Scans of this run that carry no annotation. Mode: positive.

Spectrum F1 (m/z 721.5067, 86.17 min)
strong (>30%): 661.4994 703.8026
medium (5-30%): 184.1545 465.3835 533.3898 636.5103 663.5700 675.7556 685.7745 704.8762

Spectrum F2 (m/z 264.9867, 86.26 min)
strong (>30%): 222.9767 223.9780 264.9869
medium (5-30%): 224.9787 247.2423
weak (<5%): 95.0853 97.1007 111.1165 135.1166 221.9924

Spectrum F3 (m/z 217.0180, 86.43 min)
strong (>30%): 155.0634 157.2060 173.1420 199.1889
medium (5-30%): 121.1273 130.0375 132.8380 158.1069 175.9929 189.2366

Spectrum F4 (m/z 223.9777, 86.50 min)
strong (>30%): 163.9796 165.1292 166.2112 182.9850 206.1672 207.2075
medium (5-30%): 138.1376 181.1880 182.1896 188.2306

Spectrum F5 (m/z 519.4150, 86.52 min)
strong (>30%): 459.3804 501.5416
medium (5-30%): 389.2789 435.1008 437.4025 460.2227 461.3271 483.4786 502.5844 511.3368

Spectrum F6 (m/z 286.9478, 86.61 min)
strong (>30%): 104.9921
medium (5-30%): 177.0675
weak (<5%): 103.0883 166.8773 276.8506

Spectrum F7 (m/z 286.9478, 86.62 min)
strong (>30%): 104.9503 269.1867
medium (5-30%): 137.1038 149.0940 227.2069 228.9601 244.0970 245.1386 252.2413 270.0641

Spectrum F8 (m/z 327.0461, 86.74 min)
strong (>30%): 98.9838 223.9945 224.9787 266.9845 267.0079
medium (5-30%): 174.9919 233.0364 249.9746 266.0061 267.9922

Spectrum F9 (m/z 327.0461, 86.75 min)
strong (>30%): 250.9146 266.9964 309.0415
medium (5-30%): 123.0727 137.0811 197.0785 239.2241 253.1986 310.2647 318.3198

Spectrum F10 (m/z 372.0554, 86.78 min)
strong (>30%): 314.0545
medium (5-30%): 287.0047 291.0411 312.2227 315.0252 354.3539 355.3728 356.2105
weak (<5%): 290.0624 313.1517

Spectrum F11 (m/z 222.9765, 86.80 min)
strong (>30%): 182.0652 205.1409
medium (5-30%): 110.9681 121.0744 163.1169 164.0693 166.1898 177.1431 181.1018 195.1275

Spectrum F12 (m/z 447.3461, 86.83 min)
strong (>30%): 141.0558 289.0984 307.1573
medium (5-30%): 85.0329 99.1335 148.9358 429.3770
weak (<5%): 83.0286 287.2009 431.1948

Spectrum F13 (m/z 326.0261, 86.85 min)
strong (>30%): 224.9787 266.0052 266.9892
weak (<5%): 222.9940 223.9776 248.9737

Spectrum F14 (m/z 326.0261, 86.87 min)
strong (>30%): 265.9264 266.9888 308.1861
medium (5-30%): 153.9702 243.9484 252.1894 268.1985 285.0309 307.1770 309.2476

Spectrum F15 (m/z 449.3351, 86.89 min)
strong (>30%): 290.1855 291.2022 389.2176 431.3746
medium (5-30%): 141.0990 142.1525 289.2860 309.2749 391.1271 413.3282

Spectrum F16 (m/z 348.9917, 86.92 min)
strong (>30%): 331.3550
medium (5-30%): 125.1125 153.0558 163.0559 195.1798 261.1976 289.1881 291.1696 305.2328 330.3957

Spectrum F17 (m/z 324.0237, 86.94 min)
strong (>30%): 264.1062 265.0647 306.3104
medium (5-30%): 180.1475 236.2109 239.0199 266.1801 289.2766 295.2755 307.2211

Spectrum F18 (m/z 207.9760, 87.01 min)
strong (>30%): 207.9761
weak (<5%): 120.1333 127.9870 148.1124 151.1239 166.0861 190.1225 190.1592 199.9708

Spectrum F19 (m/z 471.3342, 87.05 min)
strong (>30%): 270.3241 411.2609 453.3882 454.5317
medium (5-30%): 330.2275 386.2531 389.2733 412.2412 413.2993 462.6932

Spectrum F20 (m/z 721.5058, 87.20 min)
strong (>30%): 598.0581 636.3064 647.6714 661.5063 663.5652 664.4813 671.9372 702.7551 703.7138 704.6369

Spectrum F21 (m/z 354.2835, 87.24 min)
strong (>30%): 103.0466 175.1691 337.3643
medium (5-30%): 336.2425
weak (<5%): 223.0723 242.2489 267.9237 294.3014 295.1586 297.3716

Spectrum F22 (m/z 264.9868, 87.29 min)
strong (>30%): 222.9768 223.9781 264.9870
medium (5-30%): 224.9788 247.2420
weak (<5%): 97.1011 109.1012 135.1166 149.1327 221.9927

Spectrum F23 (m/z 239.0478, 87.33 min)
strong (>30%): 138.0003 179.0268 180.9950 196.0393 197.0406
medium (5-30%): 116.9678 117.9712 162.0005 180.0108 182.1541

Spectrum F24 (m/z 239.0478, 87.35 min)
strong (>30%): 179.0185 197.0343 221.1704
medium (5-30%): 111.0251 133.0146 137.1340 181.1511 193.1255 196.1190 203.2301

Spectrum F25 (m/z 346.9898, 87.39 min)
strong (>30%): 187.0937 265.0231 271.1894 287.1323 289.1903 303.2769 305.0762 330.3955
medium (5-30%): 145.1826 286.2620

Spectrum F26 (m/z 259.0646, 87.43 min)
strong (>30%): 153.1904 217.1062 241.1766 242.1248
medium (5-30%): 131.0798 165.1140 179.1746 195.1013 199.1786 203.1922

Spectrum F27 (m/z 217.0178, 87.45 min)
strong (>30%): 155.0519 157.0716 173.1186 199.0890
medium (5-30%): 158.0736 175.1544 189.1115 190.0034
weak (<5%): 129.9479 159.1451

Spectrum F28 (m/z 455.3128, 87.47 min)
strong (>30%): 395.3104 437.3829
medium (5-30%): 325.2461 329.2351 367.2428 371.1361 381.2587 397.1553 438.4402 446.8638

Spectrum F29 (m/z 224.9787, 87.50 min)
strong (>30%): 207.2318
medium (5-30%): 110.9971 151.1215 179.1780 181.1104 182.2163 183.1325 189.2054 198.1304 208.1998

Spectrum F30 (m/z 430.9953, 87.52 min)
strong (>30%): 98.9838 104.9919 208.9531
medium (5-30%): 210.9501 311.2939 312.3002 320.9186 343.0176
weak (<5%): 131.0413 400.1329

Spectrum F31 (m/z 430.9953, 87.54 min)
strong (>30%): 311.3130 318.9101 320.8924
medium (5-30%): 104.9506 210.9625 343.0229 349.0639 370.1400 371.2139 413.4190

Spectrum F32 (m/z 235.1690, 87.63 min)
strong (>30%): 193.0099 217.1252
medium (5-30%): 95.1133 123.0319 175.1381 177.1670 179.1561 189.1851 207.1068 218.1704

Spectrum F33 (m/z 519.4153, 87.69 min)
strong (>30%): 459.3346 501.4905
medium (5-30%): 379.2462 437.1233 445.5152 460.4053 475.7798 483.7819 491.5428 502.4868

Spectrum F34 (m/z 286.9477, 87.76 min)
strong (>30%): 104.9921
medium (5-30%): 177.0677
weak (<5%): 111.8463 124.9997 156.0470 174.9854 204.9573 205.0447 213.1078 263.2713

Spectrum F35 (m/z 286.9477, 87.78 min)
strong (>30%): 104.9732 245.0376 269.3147
medium (5-30%): 177.1253 187.1872 205.1041 215.1858 227.2023 229.1723 270.1919

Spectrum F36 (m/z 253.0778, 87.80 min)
strong (>30%): 193.0593 211.0277 235.2759
medium (5-30%): 165.0339 179.1179 207.2080 209.2238 217.2469 236.2738
weak (<5%): 225.2227

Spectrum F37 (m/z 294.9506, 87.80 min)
strong (>30%): 109.1005 138.0002 178.9745 179.0273 207.1008 277.1421 277.2128 294.9513
medium (5-30%): 98.8909 99.9201

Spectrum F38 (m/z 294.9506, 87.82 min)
strong (>30%): 277.2832
medium (5-30%): 123.0356 137.1087 165.2008 179.1213 235.1742 237.2560 253.0372 259.2448 278.2655

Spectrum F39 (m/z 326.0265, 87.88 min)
strong (>30%): 224.9789 266.0054 266.9894
weak (<5%): 207.9746 222.9940 223.9778 248.9747 286.0174

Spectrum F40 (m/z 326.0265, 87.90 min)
strong (>30%): 265.9780 267.0795 308.3082
medium (5-30%): 239.2666 239.9081 268.1657 269.2142 280.1572 307.2095 309.2865

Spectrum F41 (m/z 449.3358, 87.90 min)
strong (>30%): 119.1059 144.1153 149.0239 150.0273 173.9649 184.9288 222.0267 391.3383 396.2303 424.0675

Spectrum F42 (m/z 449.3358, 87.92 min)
strong (>30%): 141.0791 291.0327 389.2252 431.3380
medium (5-30%): 85.0938 99.0479 142.1400 289.0896 290.0800 391.2598

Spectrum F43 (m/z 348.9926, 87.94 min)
strong (>30%): 331.3198
medium (5-30%): 151.0450 267.0580 289.1912 291.0786 307.2692 313.2360 321.2831 330.3551 332.2927

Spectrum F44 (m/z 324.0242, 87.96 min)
strong (>30%): 264.0091 265.0147 266.0301 305.3050 306.3074 307.3288
medium (5-30%): 180.1002 267.1684 282.1569 291.8450

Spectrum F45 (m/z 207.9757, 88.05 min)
strong (>30%): 207.9759
medium (5-30%): 166.0871
weak (<5%): 111.0913 140.8338 148.1134 151.1232 190.1216

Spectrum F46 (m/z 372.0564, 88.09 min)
strong (>30%): 228.9012 315.0107
weak (<5%): 104.9921 107.0337 107.9655 130.1594 138.9924 254.0380 298.9815 314.0019

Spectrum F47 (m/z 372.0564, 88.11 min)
strong (>30%): 313.9695
medium (5-30%): 290.8449 314.9489 354.3836 355.2578 356.1431
weak (<5%): 286.9239 289.9391 312.0175 313.3606

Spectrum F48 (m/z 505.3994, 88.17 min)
strong (>30%): 445.3912 487.4703 488.4461 496.8275
medium (5-30%): 420.0419 423.2812 446.2393 447.3116 469.4860 497.5677

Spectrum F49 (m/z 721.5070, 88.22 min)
strong (>30%): 636.8547 662.0656 702.7856 703.6498 704.4417
medium (5-30%): 184.0373 464.3901 632.5156 633.7915 661.1380

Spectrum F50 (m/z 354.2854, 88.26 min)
strong (>30%): 102.9865 175.0411 336.1903 337.2240
medium (5-30%): 267.0382 273.1811 287.0778 294.1107 296.1507
weak (<5%): 319.2932

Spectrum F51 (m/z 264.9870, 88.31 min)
strong (>30%): 222.9768 223.9781 264.9870
medium (5-30%): 221.9929 224.9788 247.2421
weak (<5%): 95.0854 97.1010 109.1006 247.9728

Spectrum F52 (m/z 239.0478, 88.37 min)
strong (>30%): 116.9679 138.0004 162.0004 179.0269 180.9951 196.0395 197.0408
medium (5-30%): 117.9713 138.9846 182.1540

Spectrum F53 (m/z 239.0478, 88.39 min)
strong (>30%): 179.0312 197.0132 221.1772
medium (5-30%): 133.0093 178.1214 182.1781 196.1296 222.1601
weak (<5%): 177.1063 181.1579

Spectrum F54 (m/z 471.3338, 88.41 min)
strong (>30%): 271.3200 411.3058 453.2963 454.2831
medium (5-30%): 270.2674 386.1802 387.0216 397.3611 413.1570 429.1687

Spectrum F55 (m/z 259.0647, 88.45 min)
strong (>30%): 199.1235 203.0964 217.0517 241.1299 242.2868
medium (5-30%): 63.0115 156.8468 189.1685 201.0199 215.2647

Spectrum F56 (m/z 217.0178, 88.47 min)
strong (>30%): 155.0876 157.0965 173.0494 175.1912 199.0602
medium (5-30%): 147.1073 158.9678 161.0161 175.9639 200.1473

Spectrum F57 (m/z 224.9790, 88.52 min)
strong (>30%): 207.1429
medium (5-30%): 167.0922 179.1479 181.1674 183.0624 183.9882 189.1644 197.2262 197.9282 208.1593

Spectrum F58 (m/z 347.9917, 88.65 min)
strong (>30%): 97.1086 111.0728 114.0759 122.1022 155.8022 173.8818 237.2073 284.0171

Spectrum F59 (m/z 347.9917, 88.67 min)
strong (>30%): 288.0158 290.1060 305.9974 329.3840 330.1369 331.2163
medium (5-30%): 161.0863 243.0966 247.1532 313.1006

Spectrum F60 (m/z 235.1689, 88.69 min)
strong (>30%): 193.0153
medium (5-30%): 149.1216 177.0788 189.1463 207.1971 217.2468
weak (<5%): 135.1457 136.9525 138.1240 157.1709

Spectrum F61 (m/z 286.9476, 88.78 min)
strong (>30%): 104.9920
medium (5-30%): 177.0675
weak (<5%): 133.0985 157.0427 198.1497 204.7696 205.0457 224.9650 261.7971 273.3213

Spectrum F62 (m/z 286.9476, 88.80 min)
strong (>30%): 104.9717 177.0989 227.1131 229.0544 269.1549 270.2465
medium (5-30%): 163.0418 205.0894 241.1977 245.0041

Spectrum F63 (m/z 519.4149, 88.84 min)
strong (>30%): 459.4577 501.5714
medium (5-30%): 311.1735 433.9104 437.1663 445.3945 461.5185 475.4939 477.2317 502.5617

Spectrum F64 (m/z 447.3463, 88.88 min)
strong (>30%): 141.0616 289.1213 307.1812
medium (5-30%): 99.0342
weak (<5%): 83.1047 148.9514 287.8191 387.0641 429.4312 431.1438

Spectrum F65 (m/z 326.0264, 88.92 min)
strong (>30%): 265.9672 266.9972 308.3052 309.2309
medium (5-30%): 241.0262 244.1364 267.9810 280.3470 289.3435 290.2921

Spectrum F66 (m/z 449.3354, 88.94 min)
strong (>30%): 290.1424 291.0583 389.2601 431.4019
medium (5-30%): 99.1126 141.1298 142.1105 289.1555 309.2471 432.4510

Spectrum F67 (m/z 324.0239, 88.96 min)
strong (>30%): 264.1662 265.1920 305.3128 306.2995 307.2323
medium (5-30%): 165.8293 180.0811 266.2118 282.1353 289.3467

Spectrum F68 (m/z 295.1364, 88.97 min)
strong (>30%): 108.9997 138.0003 162.0012 171.0529 179.0267 207.0978 221.1126 229.9623 237.1125 277.2151

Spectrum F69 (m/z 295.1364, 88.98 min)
strong (>30%): 277.2662
medium (5-30%): 177.1288 179.0497 221.2058 235.2407 237.1523 249.1412 253.1479 259.2707 267.2234

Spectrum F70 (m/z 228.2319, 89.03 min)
strong (>30%): 128.0551 168.0876 169.1141 170.1793 182.1731 210.1675 211.1432
medium (5-30%): 81.1053 142.1212 187.0328

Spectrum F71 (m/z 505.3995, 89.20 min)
strong (>30%): 445.2090 487.5020 496.8011
medium (5-30%): 417.3246 443.4052 447.4657 463.2869 469.4559 488.5481 497.5638

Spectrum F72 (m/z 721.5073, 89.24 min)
strong (>30%): 184.0239 661.4566 702.7881 703.6486 704.7039
medium (5-30%): 606.4398 633.5072 636.5273 637.2623 649.6539

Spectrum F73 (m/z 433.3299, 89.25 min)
strong (>30%): 98.9839 149.0232
medium (5-30%): 104.9922 186.9947 208.9527 210.9496
weak (<5%): 234.7771 295.0852 306.2809 397.0902

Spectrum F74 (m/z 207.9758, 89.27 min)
strong (>30%): 207.9761
weak (<5%): 148.1120 151.1229 166.0857 172.9161 176.9640 190.1235

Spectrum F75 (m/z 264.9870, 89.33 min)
strong (>30%): 222.9769 223.9782 264.9871
medium (5-30%): 224.9790 247.2422
weak (<5%): 95.0853 97.1010 109.1014 135.1167 221.9929

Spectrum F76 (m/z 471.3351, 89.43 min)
strong (>30%): 271.1926 330.1804 331.2463 389.1825 411.3173 412.1478 413.2390 453.3601 454.3823
medium (5-30%): 386.1997

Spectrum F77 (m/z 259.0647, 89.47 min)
strong (>30%): 199.0426 203.0847 217.0739 241.2034 242.2456
medium (5-30%): 177.0922 185.1991 202.1222 216.0601 243.0802

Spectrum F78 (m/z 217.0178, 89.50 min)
strong (>30%): 155.0830 157.1058 173.0857 199.0660
medium (5-30%): 129.0031 147.0562 157.9898 161.1881 171.1830 199.8925

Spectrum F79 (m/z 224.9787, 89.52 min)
strong (>30%): 164.9649 207.1886
medium (5-30%): 137.1202 151.1291 168.1668 179.1889 183.1937 189.1358 197.1687 208.1734

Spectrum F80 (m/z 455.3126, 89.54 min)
strong (>30%): 373.1516 395.2280 397.2914 437.3906
medium (5-30%): 323.1635 329.4047 371.3321 381.3488 419.3434 438.4338

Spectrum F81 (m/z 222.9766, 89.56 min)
strong (>30%): 205.1437
medium (5-30%): 140.0754 162.9862 167.1670 177.0573 181.1577 181.9769 187.1415 195.1729 207.1962

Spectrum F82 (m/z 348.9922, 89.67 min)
strong (>30%): 289.2650 291.2609 331.3493
medium (5-30%): 201.0085 223.2365 266.9904 292.3603 305.2939 306.1691 307.1878

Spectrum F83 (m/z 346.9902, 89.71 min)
strong (>30%): 329.3371 330.1772 332.2284
medium (5-30%): 108.0715 203.2183 259.1608 264.9769 288.9488 303.1870 337.8311

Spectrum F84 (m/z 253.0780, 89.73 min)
strong (>30%): 193.0261 210.9822 235.2209
medium (5-30%): 151.0972 169.0083 175.1954 178.2135 195.0970 217.2323 236.2581

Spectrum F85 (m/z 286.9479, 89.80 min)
strong (>30%): 104.9920
medium (5-30%): 177.0677
weak (<5%): 115.8375 152.1399 160.9754 195.1908 204.9559 222.9669 224.9641 252.9532

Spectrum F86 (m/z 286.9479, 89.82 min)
strong (>30%): 105.0175 269.2070 270.1763
medium (5-30%): 205.2290 213.1485 225.1448 227.1206 229.0414 231.1484 252.2634

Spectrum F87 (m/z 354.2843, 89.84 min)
strong (>30%): 102.9912 175.0543 336.2210
medium (5-30%): 312.2650 337.3210
weak (<5%): 193.1657 271.2013 280.2048 286.9730 294.3055

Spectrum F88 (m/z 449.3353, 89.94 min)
strong (>30%): 290.1764 291.1679 389.3499 431.3810
medium (5-30%): 85.0708 141.0307 142.1498 308.3159 390.4187 432.2672

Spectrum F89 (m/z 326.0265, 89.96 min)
strong (>30%): 265.9431 267.0464 308.2614
medium (5-30%): 251.1433 268.1502 280.2203 284.3345 291.2798 307.2946 309.1664

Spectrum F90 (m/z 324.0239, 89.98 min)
strong (>30%): 263.9678 265.0397 306.2730 307.0948
medium (5-30%): 180.0882 261.2038 262.2428 287.2566 294.1218 305.3568

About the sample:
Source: Homo sapiens
Instrument: LTQ Orbitrap Velos
Material: Calu-3 2B4 cells
Time: 18 hours
Method: lipidomics, positive mode
Treatment: MERS-CoV delta4b mutant infection
Data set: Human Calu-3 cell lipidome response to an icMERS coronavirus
